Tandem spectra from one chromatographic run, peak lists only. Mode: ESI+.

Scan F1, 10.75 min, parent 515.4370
#,m/z,intensity %
1,107.965,34
2,116.052,38
3,150.129,36
4,151.130,36
5,158.970,40
6,171.091,38
7,196.032,38
8,201.071,34
9,201.101,38
10,202.088,38
11,217.097,34
12,226.954,39
13,229.097,44
14,235.130,34
15,242.926,47
16,243.942,34
17,249.113,48
18,266.993,41
19,283.184,34
20,285.180,40
21,289.136,42
22,311.946,38
23,315.107,41
24,327.199,61
25,330.252,34
26,339.237,40
27,345.201,42
28,348.132,56
29,362.929,41
30,379.919,62
31,395.352,40
32,441.295,53
33,475.172,40
34,477.308,63
35,485.790,51
36,513.398,100

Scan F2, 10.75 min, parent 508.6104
#,m/z,intensity %
1,121.064,16
2,142.060,12
3,158.962,13
4,222.973,12
5,227.130,29
6,228.131,16
7,231.186,19
8,244.122,12
9,249.132,13
10,254.288,14
11,255.294,12
12,258.276,19
13,264.175,14
14,270.323,20
15,291.241,13
16,306.890,12
17,316.111,13
18,317.896,13
19,347.223,14
20,348.080,17
21,352.901,14
22,353.267,21
23,367.292,12
24,371.171,12
25,381.185,12
26,422.115,13
27,437.247,15
28,441.298,100
29,442.302,12
30,460.277,20
31,472.141,12
32,490.371,12
33,492.556,17
34,502.408,13
35,505.337,16
36,506.423,22

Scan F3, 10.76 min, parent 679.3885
#,m/z,intensity %
1,131.080,10
2,226.946,29
3,241.190,11
4,257.100,12
5,271.122,11
6,311.296,14
7,336.928,16
8,365.996,12
9,376.235,11
10,378.904,10
11,383.909,12
12,404.912,12
13,459.223,13
14,473.229,13
15,485.238,20
16,487.251,12
17,503.244,16
18,504.250,11
19,549.287,24
20,550.295,13
21,557.379,11
22,559.271,100
23,560.270,54
24,561.284,26
25,577.278,12
26,578.280,12
27,578.321,15
28,587.260,30
29,605.319,14
30,609.525,12
31,613.334,13
32,633.310,61
33,675.511,11
34,676.462,11
35,677.404,12
36,677.477,20

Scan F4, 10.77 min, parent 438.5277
#,m/z,intensity %
1,113.133,40
2,121.096,36
3,128.149,36
4,200.944,36
5,212.235,35
6,213.103,42
7,214.251,64
8,215.255,37
9,226.970,43
10,242.284,45
11,243.277,40
12,270.321,38
13,276.122,36
14,291.265,31
15,300.969,31
16,303.105,41
17,315.157,33
18,322.847,33
19,350.907,33
20,367.372,31
21,369.140,39
22,371.156,100
23,394.256,39
24,405.975,36
25,421.342,32
26,423.379,41

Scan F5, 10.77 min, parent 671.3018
#,m/z,intensity %
1,226.949,27
2,265.963,26
3,362.925,31
4,381.298,40
5,441.193,23
6,493.176,22
7,503.232,31
8,533.170,34
9,537.208,51
10,537.917,22
11,547.179,26
12,549.280,25
13,556.289,24
14,565.206,24
15,575.266,26
16,576.271,22
17,583.246,21
18,584.243,25
19,587.250,23
20,593.231,92
21,594.235,87
22,595.232,54
23,596.226,42
24,606.502,31
25,621.232,100
26,622.228,36
27,623.230,24
28,640.454,25
29,640.946,39
30,641.467,24
31,653.253,41
32,655.254,54
33,656.256,25
34,668.394,23
35,669.336,24
36,669.410,21

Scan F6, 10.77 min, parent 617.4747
#,m/z,intensity %
1,157.096,30
2,160.068,30
3,171.096,34
4,179.106,32
5,226.950,100
6,254.148,33
7,268.129,38
8,291.193,34
9,305.178,33
10,314.182,31
11,317.212,40
12,335.301,34
13,346.889,37
14,362.184,31
15,362.223,69
16,395.280,37
17,406.268,31
18,417.267,40
19,429.218,43
20,441.293,46
21,450.358,33
22,472.296,31
23,475.385,30
24,476.379,30
25,477.378,33
26,479.054,31
27,490.313,30
28,507.367,39
29,537.752,30
30,538.246,32
31,552.531,33
32,573.343,34
33,614.344,43
34,614.499,30
35,615.420,87
36,615.593,57

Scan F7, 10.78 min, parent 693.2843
#,m/z,intensity %
1,133.102,50
2,158.966,73
3,226.953,75
4,243.948,41
5,262.147,41
6,277.135,41
7,294.944,41
8,311.291,48
9,322.948,40
10,332.258,42
11,335.177,44
12,373.231,59
13,381.297,40
14,424.904,39
15,430.929,47
16,447.903,47
17,451.110,43
18,534.259,41
19,535.213,42
20,553.383,70
21,559.295,42
22,571.239,47
23,576.279,42
24,585.272,64
25,597.258,47
26,603.423,45
27,609.240,40
28,627.368,47
29,629.081,46
30,630.439,40
31,633.223,75
32,635.220,50
33,635.281,40
34,649.280,50
35,689.521,42
36,691.488,100

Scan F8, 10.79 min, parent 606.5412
#,m/z,intensity %
1,135.064,31
2,146.060,28
3,152.067,53
4,158.963,34
5,200.951,34
6,226.952,34
7,265.965,54
8,276.229,46
9,278.209,35
10,304.223,41
11,306.238,62
12,311.277,29
13,322.234,100
14,327.202,42
15,336.932,36
16,363.924,31
17,392.311,33
18,401.944,36
19,406.332,47
20,441.300,39
21,462.391,56
22,463.392,41
23,470.939,43
24,480.403,38
25,492.402,35
26,495.389,31
27,504.400,30
28,576.372,33
29,588.492,49
30,589.497,33
31,602.890,32
32,603.416,37
33,603.435,70
34,603.469,51
35,603.524,30
36,604.424,30

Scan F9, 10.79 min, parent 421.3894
#,m/z,intensity %
1,128.162,31
2,149.022,100
3,158.962,33
4,167.029,34
5,193.189,28
6,216.920,22
7,226.250,26
8,226.960,35
9,237.112,35
10,293.176,33
11,357.141,31
12,385.208,36
13,404.400,26
14,418.149,26
15,419.142,58
16,419.259,28
17,419.315,78
18,419.750,32

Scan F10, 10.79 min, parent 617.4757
#,m/z,intensity %
1,141.067,33
2,165.092,27
3,166.122,22
4,205.083,26
5,232.128,28
6,237.102,26
7,249.100,38
8,261.091,24
9,283.090,24
10,334.245,26
11,340.114,27
12,344.213,42
13,349.176,25
14,349.276,36
15,361.222,24
16,362.221,24
17,363.225,26
18,364.239,25
19,397.257,39
20,422.171,32
21,445.207,28
22,465.333,30
23,488.345,29
24,499.419,24
25,515.309,23
26,539.238,23
27,546.122,39
28,560.384,26
29,585.384,30
30,613.481,25
31,613.742,25
32,614.346,100
33,615.330,27
34,615.411,45
35,615.471,51
36,615.521,26

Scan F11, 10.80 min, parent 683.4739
#,m/z,intensity %
1,136.112,33
2,166.098,35
3,189.131,31
4,216.928,35
5,234.886,31
6,243.174,34
7,285.015,36
8,291.159,30
9,302.092,34
10,314.270,34
11,320.224,31
12,382.160,31
13,423.264,34
14,457.272,32
15,481.258,35
16,525.382,33
17,526.902,38
18,534.328,31
19,550.381,31
20,560.271,61
21,567.354,35
22,587.254,51
23,594.272,30
24,613.350,55
25,615.340,31
26,627.424,34
27,657.138,31
28,666.481,31
29,669.577,31
30,679.348,47
31,680.351,100
32,680.458,56
33,680.673,38
34,680.991,33
35,681.341,40
36,681.398,40

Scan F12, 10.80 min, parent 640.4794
#,m/z,intensity %
1,152.056,43
2,158.970,46
3,209.047,35
4,217.195,35
5,231.225,31
6,243.171,38
7,255.078,32
8,278.186,34
9,279.159,32
10,283.264,35
11,300.958,55
12,310.233,34
13,363.216,100
14,364.218,83
15,385.234,33
16,401.309,30
17,412.359,35
18,427.380,37
19,430.917,34
20,436.284,31
21,437.294,41
22,453.357,31
23,468.330,30
24,472.326,30
25,478.553,38
26,511.552,35
27,520.585,48
28,533.247,32
29,549.508,35
30,563.280,30
31,569.119,35
32,607.869,34
33,608.498,31
34,637.424,41
35,637.482,47
36,637.968,54

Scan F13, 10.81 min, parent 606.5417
#,m/z,intensity %
1,109.101,43
2,150.134,53
3,156.090,38
4,163.078,44
5,166.084,42
6,173.076,67
7,187.089,62
8,192.943,50
9,194.122,54
10,200.949,63
11,224.133,43
12,226.948,66
13,276.228,57
14,304.219,69
15,315.194,38
16,325.226,42
17,337.955,39
18,353.308,39
19,372.166,50
20,378.298,53
21,394.347,41
22,401.277,38
23,406.331,60
24,420.344,73
25,454.285,39
26,463.393,43
27,475.319,39
28,494.410,45
29,573.328,46
30,575.856,44
31,576.907,46
32,603.399,72
33,603.458,100
34,604.382,47
35,604.419,45
36,604.490,47

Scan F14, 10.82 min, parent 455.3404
#,m/z,intensity %
1,175.009,65
2,226.954,69
3,227.203,84
4,252.974,79
5,256.255,90
6,285.207,60
7,289.095,84
8,294.828,77
9,316.092,61
10,316.178,53
11,317.899,100
12,387.320,66
13,389.178,52
14,407.190,94
15,413.212,66
16,452.255,56
17,452.509,60
18,453.248,82
19,453.309,77
20,453.526,56
21,453.802,97

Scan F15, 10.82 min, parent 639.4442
#,m/z,intensity %
1,161.097,36
2,179.119,36
3,180.900,28
4,214.156,75
5,221.116,31
6,265.188,33
7,267.168,35
8,277.194,35
9,283.257,43
10,284.270,29
11,345.138,28
12,363.204,100
13,375.193,30
14,385.232,31
15,423.174,29
16,425.338,35
17,428.323,30
18,441.273,31
19,448.185,31
20,496.297,35
21,500.219,29
22,504.229,33
23,511.345,35
24,518.244,30
25,535.276,37
26,536.303,33
27,545.247,38
28,555.800,35
29,569.315,50
30,593.588,36
31,599.576,33
32,624.412,30
33,636.518,44
34,636.639,30
35,636.881,28
36,637.197,35

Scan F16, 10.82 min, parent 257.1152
#,m/z,intensity %
1,136.113,100
2,139.080,90
3,158.105,79
4,182.074,88
5,219.170,75
6,255.097,77
7,255.157,87

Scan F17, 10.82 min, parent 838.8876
#,m/z,intensity %
1,158.088,9
2,158.964,16
3,163.106,11
4,167.105,9
5,179.108,8
6,217.101,9
7,226.951,67
8,250.169,9
9,294.943,10
10,299.066,9
11,306.891,9
12,342.374,9
13,362.926,34
14,367.283,8
15,404.352,9
16,407.270,10
17,421.361,22
18,422.369,19
19,423.387,9
20,430.917,28
21,441.299,100
22,442.300,46
23,443.309,12
24,465.238,8
25,513.395,10
26,522.586,13
27,566.885,43
28,568.198,10
29,608.291,12
30,634.874,17
31,643.900,9
32,702.876,17
33,770.859,17
34,771.495,14
35,772.494,10
36,782.504,10

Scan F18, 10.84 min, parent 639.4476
#,m/z,intensity %
1,160.080,41
2,199.089,42
3,226.949,98
4,243.121,37
5,283.258,54
6,287.145,38
7,301.221,53
8,309.280,46
9,361.135,38
10,363.210,100
11,364.226,42
12,375.239,39
13,387.257,51
14,392.345,43
15,401.926,38
16,422.245,40
17,432.914,37
18,437.860,41
19,441.394,47
20,522.593,38
21,545.245,40
22,559.267,42
23,569.310,63
24,570.315,38
25,573.248,44
26,596.461,42
27,598.354,47
28,605.379,41
29,606.398,56
30,618.483,37
31,619.280,50
32,634.878,51
33,636.465,40
34,636.558,45
35,637.290,78
36,637.440,96

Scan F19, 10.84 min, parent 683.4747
#,m/z,intensity %
1,122.101,59
2,133.097,43
3,179.148,40
4,179.167,47
5,183.039,45
6,187.111,43
7,226.950,100
8,236.952,48
9,257.103,45
10,259.175,46
11,265.963,46
12,266.963,42
13,267.074,43
14,283.270,51
15,285.055,54
16,286.162,51
17,305.957,48
18,318.087,43
19,328.196,41
20,359.295,45
21,380.244,43
22,402.273,43
23,430.927,59
24,441.319,49
25,529.403,48
26,556.232,41
27,559.272,47
28,561.350,50
29,597.322,47
30,601.439,43
31,611.928,55
32,617.474,41
33,634.336,48
34,648.980,43
35,680.339,41
36,681.418,47

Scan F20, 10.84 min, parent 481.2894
#,m/z,intensity %
1,103.041,9
2,108.081,7
3,149.019,6
4,203.019,7
5,203.173,5
6,226.951,6
7,260.914,8
8,311.053,5
9,337.154,6
10,346.244,6
11,359.212,5
12,373.222,7
13,397.201,5
14,409.144,7
15,411.183,8
16,411.219,10
17,417.474,6
18,435.357,7
19,440.968,6
20,441.297,100
21,442.295,20
22,443.296,8
23,443.344,6
24,461.301,7
25,478.160,6
26,478.448,6
27,479.241,10
28,479.310,6
29,479.361,8
30,479.395,6
31,479.436,9
32,479.746,6

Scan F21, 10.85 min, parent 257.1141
#,m/z,intensity %
1,229.094,90
2,238.121,88
3,255.122,100
4,255.157,88
5,255.186,94

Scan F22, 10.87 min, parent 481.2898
#,m/z,intensity %
1,150.129,10
2,151.074,11
3,156.082,9
4,158.965,9
5,226.148,11
6,227.107,13
7,227.126,10
8,236.233,9
9,275.157,10
10,289.172,10
11,315.157,12
12,325.186,9
13,359.114,9
14,434.328,10
15,438.343,9
16,440.128,8
17,441.297,100
18,441.406,11
19,442.302,32
20,447.064,9
21,449.910,8
22,478.787,15
23,479.243,8
24,479.397,8

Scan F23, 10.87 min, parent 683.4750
#,m/z,intensity %
1,90.975,69
2,125.092,58
3,158.967,74
4,165.092,69
5,184.891,51
6,199.145,64
7,233.202,80
8,239.973,51
9,261.223,67
10,263.130,51
11,276.254,50
12,279.116,50
13,281.178,68
14,289.138,63
15,311.180,60
16,313.187,62
17,359.224,50
18,379.740,65
19,380.334,59
20,381.409,60
21,401.268,51
22,428.281,51
23,446.371,59
24,499.899,55
25,520.217,60
26,528.314,55
27,533.941,63
28,557.401,53
29,593.215,53
30,598.203,68
31,613.342,100
32,651.893,60
33,653.515,63
34,677.950,59
35,680.349,56
36,681.387,72

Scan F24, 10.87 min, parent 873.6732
#,m/z,intensity %
1,122.092,6
2,150.124,6
3,200.946,10
4,226.953,32
5,235.136,6
6,237.130,6
7,242.935,6
8,265.966,9
9,286.175,6
10,311.194,6
11,325.060,7
12,329.005,6
13,425.974,7
14,436.183,8
15,438.498,38
16,439.373,7
17,439.500,6
18,441.297,75
19,442.301,47
20,443.307,7
21,455.312,100
22,455.387,7
23,456.318,29
24,457.272,9
25,496.323,7
26,522.602,7
27,537.907,7
28,559.193,6
29,566.892,7
30,597.279,6
31,703.856,6
32,734.822,6
33,768.554,6
34,770.840,6
35,786.221,6
36,871.638,10

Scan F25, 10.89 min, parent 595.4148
#,m/z,intensity %
1,156.065,45
2,166.119,39
3,173.074,89
4,198.990,37
5,199.173,51
6,203.119,44
7,214.896,45
8,215.086,39
9,226.948,46
10,247.081,45
11,255.287,37
12,283.325,57
13,293.172,38
14,294.937,47
15,295.148,39
16,303.237,46
17,310.302,44
18,311.288,46
19,313.127,37
20,339.187,44
21,343.221,38
22,356.216,51
23,362.933,45
24,406.267,38
25,456.816,38
26,508.285,41
27,510.301,46
28,524.287,38
29,525.287,100
30,526.276,68
31,529.879,48
32,539.384,38
33,578.423,41
34,593.371,40
35,593.416,93
36,593.510,47

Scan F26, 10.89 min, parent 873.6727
#,m/z,intensity %
1,129.989,7
2,131.082,7
3,158.959,9
4,226.951,21
5,227.960,7
6,228.949,7
7,255.240,7
8,265.972,8
9,266.960,7
10,270.977,7
11,315.163,10
12,329.246,7
13,338.211,7
14,430.907,10
15,437.385,7
16,438.502,46
17,439.501,26
18,440.504,12
19,441.297,81
20,442.300,16
21,451.358,7
22,455.312,100
23,455.507,7
24,456.312,32
25,457.265,7
26,457.313,10
27,469.915,7
28,495.561,8
29,498.911,8
30,620.464,7
31,634.875,9
32,699.518,7
33,772.835,7
34,809.585,8
35,871.633,8
36,871.679,8

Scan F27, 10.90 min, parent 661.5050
#,m/z,intensity %
1,151.042,46
2,183.085,42
3,184.891,53
4,185.096,45
5,201.079,64
6,203.116,40
7,226.956,60
8,239.166,51
9,298.894,47
10,305.278,42
11,309.203,54
12,347.177,48
13,349.216,44
14,352.915,49
15,366.144,48
16,381.293,42
17,394.093,43
18,409.119,47
19,410.267,46
20,439.210,50
21,460.934,46
22,473.338,46
23,511.363,44
24,590.520,54
25,592.526,48
26,592.793,44
27,595.383,100
28,599.264,44
29,627.488,56
30,658.373,63
31,658.465,53
32,658.503,65
33,659.376,64
34,659.436,53
35,659.527,45
36,659.586,64

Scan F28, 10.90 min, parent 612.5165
#,m/z,intensity %
1,116.994,29
2,133.104,33
3,173.024,29
4,183.061,31
5,185.042,28
6,189.114,29
7,193.995,27
8,195.119,28
9,199.168,100
10,200.171,31
11,211.143,29
12,222.163,28
13,229.127,25
14,243.938,26
15,269.169,28
16,273.990,29
17,283.153,35
18,303.251,27
19,335.220,100
20,358.861,32
21,359.212,26
22,369.223,25
23,371.229,26
24,393.209,25
25,416.957,25
26,435.141,26
27,477.247,25
28,479.109,33
29,488.234,25
30,557.396,32
31,565.573,29
32,567.372,25
33,576.387,27
34,609.401,42
35,609.555,26
36,610.683,34

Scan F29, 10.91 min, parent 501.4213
#,m/z,intensity %
1,116.053,8
2,158.967,9
3,159.965,10
4,170.918,8
5,175.014,19
6,182.904,12
7,184.888,8
8,217.119,8
9,226.949,100
10,232.977,10
11,264.054,8
12,265.966,10
13,289.081,8
14,294.949,15
15,296.984,12
16,298.869,10
17,298.959,8
18,334.830,10
19,362.927,8
20,363.931,9
21,364.918,14
22,375.247,9
23,388.853,9
24,433.382,8
25,434.286,9
26,437.233,23
27,447.275,8
28,458.323,9
29,458.954,8
30,466.346,9
31,496.558,10
32,497.818,8
33,498.267,9
34,498.391,9
35,498.496,10
36,498.566,9

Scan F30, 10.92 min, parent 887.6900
#,m/z,intensity %
1,202.056,5
2,217.110,5
3,226.951,8
4,228.958,6
5,276.161,4
6,315.167,5
7,322.175,5
8,334.186,5
9,339.137,4
10,345.925,5
11,362.963,6
12,421.145,4
13,421.250,4
14,435.278,4
15,438.489,4
16,439.514,5
17,441.303,4
18,442.302,5
19,454.836,5
20,455.310,100
21,456.316,37
22,457.314,11
23,458.422,5
24,460.917,4
25,468.277,5
26,483.891,5
27,495.574,5
28,521.347,4
29,522.601,5
30,564.466,4
31,704.051,5
32,712.403,5
33,746.422,5
34,766.327,4
35,883.628,5
36,884.653,5

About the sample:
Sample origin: Cyanobacteria
Mass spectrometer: maXis
Preparation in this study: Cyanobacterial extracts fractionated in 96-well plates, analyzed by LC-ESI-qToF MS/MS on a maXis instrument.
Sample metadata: method: LC-ESI-qToF MS/MS, maXis
Title: Cyanobacteria
